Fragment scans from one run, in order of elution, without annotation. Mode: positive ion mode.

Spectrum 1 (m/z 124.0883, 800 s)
124.0872 [100] 95.0084 [2]

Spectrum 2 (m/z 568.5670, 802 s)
568.5602 [77] 566.5695 [60] 566.5225 [18] 566.4702 [11]
565.6526 [11] 565.5684 [62] 565.4341 [10] 565.3506 [14]
550.5676 [10] 548.5406 [9] 548.5001 [16] 547.5541 [9]
547.5141 [11] 526.4189 [8] 483.4609 [8] 411.1871 [9]
345.1689 [8] 327.3467 [35] 311.3186 [10] 310.3119 [29]
309.3258 [13] 300.2929 [58] 283.2870 [16] 282.2812 [100]
281.3089 [11] 270.2904 [8] 254.2920 [18] 163.1514 [10]

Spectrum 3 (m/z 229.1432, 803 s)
229.1435 [100] 213.0936 [7] 211.1307 [8] 189.1146 [8]
186.9817 [14] 163.9629 [5] 156.0874 [7] 119.9762 [7]

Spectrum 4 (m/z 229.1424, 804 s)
229.1450 [100] 212.1221 [5] 190.1000 [7] 186.9839 [6]
184.8931 [4] 181.9748 [6] 145.9582 [20] 142.9910 [6]

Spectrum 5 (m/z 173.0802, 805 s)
173.0814 [100] 131.0560 [9] 130.0614 [12]

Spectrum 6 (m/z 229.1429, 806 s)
229.1414 [100] 189.1093 [7] 186.9781 [5] 184.8829 [8]
181.9753 [5] 171.0904 [6] 163.9661 [5] 153.1279 [6]
148.0781 [5] 145.9573 [7] 91.9745 [4]

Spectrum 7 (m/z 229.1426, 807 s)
229.1434 [100] 214.0530 [6] 211.1269 [4] 190.1351 [4]
184.8965 [7] 182.9804 [5] 181.9792 [10] 150.1006 [5]
149.0916 [7] 149.0697 [10] 147.0829 [8] 141.9814 [4]
131.0616 [5] 121.9699 [6] 120.0654 [6] 119.9753 [5]
118.9713 [6] 101.9644 [5]

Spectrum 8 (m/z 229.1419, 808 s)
229.1426 [100] 204.9841 [4] 189.1024 [5] 186.9910 [3]
165.0069 [4] 163.9646 [8] 162.0927 [5] 147.0910 [4]
119.9709 [9] 101.0697 [3] 95.0223 [5] 90.9756 [8]

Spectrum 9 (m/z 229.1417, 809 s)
229.1447 [100] 224.9881 [5] 190.0984 [5] 189.1257 [7]
189.1058 [7] 186.9768 [17] 184.9008 [5] 165.9593 [6]
164.0949 [6] 163.9679 [13] 145.9568 [5] 126.0779 [5]

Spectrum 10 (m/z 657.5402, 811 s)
657.5401 [91] 655.5250 [100] 655.3570 [3] 654.5087 [5]
654.4507 [2] 638.6112 [3] 619.5569 [2] 573.5151 [3]
528.5004 [3] 343.2612 [2] 282.2829 [3] 264.2774 [3]

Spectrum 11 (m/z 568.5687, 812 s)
568.5634 [100] 566.5667 [12] 566.2252 [5] 565.5615 [17]
552.5343 [5] 551.5500 [3] 548.4968 [3] 525.4557 [3]
525.1174 [3] 328.3279 [6] 327.3357 [5] 324.3166 [3]
312.3266 [7] 311.9743 [4] 310.3113 [9] 309.3319 [4]
300.2882 [39] 299.3110 [8] 285.2958 [5] 282.2811 [33]
281.2910 [4] 266.2859 [5] 264.2777 [5] 234.2764 [3]
179.1481 [4] 133.1053 [5] 122.1074 [3] 95.0843 [3]

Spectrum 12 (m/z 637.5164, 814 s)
637.5130 [100] 635.6808 [10] 635.6154 [6] 635.4938 [76]
634.5472 [10] 634.4435 [49] 593.4935 [8] 578.3162 [7]
509.4779 [9] 503.4827 [6] 444.2657 [9] 438.2921 [7]
390.0857 [6] 357.2675 [7] 337.2412 [7] 331.2563 [19]
330.2571 [48] 326.2828 [8] 310.3102 [9] 309.2801 [9]
279.2351 [8] 267.2914 [7] 267.1812 [7] 241.1212 [8]
225.0749 [6] 137.1077 [6] 125.1376 [6] 82.0735 [7]

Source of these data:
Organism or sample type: Mus musculus
Acquired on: maXis
Preparation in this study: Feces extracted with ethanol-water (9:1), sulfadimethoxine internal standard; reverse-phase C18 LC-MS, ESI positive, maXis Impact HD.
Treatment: normal chow diet
Method: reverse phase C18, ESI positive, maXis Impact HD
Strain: C57Bl/6
Antibiotics: none
Material: feces
Health: CD8KO
Extract: ethanol-water (9:1)
Time: 6 months
Genotype: Cd8a knockout
Title: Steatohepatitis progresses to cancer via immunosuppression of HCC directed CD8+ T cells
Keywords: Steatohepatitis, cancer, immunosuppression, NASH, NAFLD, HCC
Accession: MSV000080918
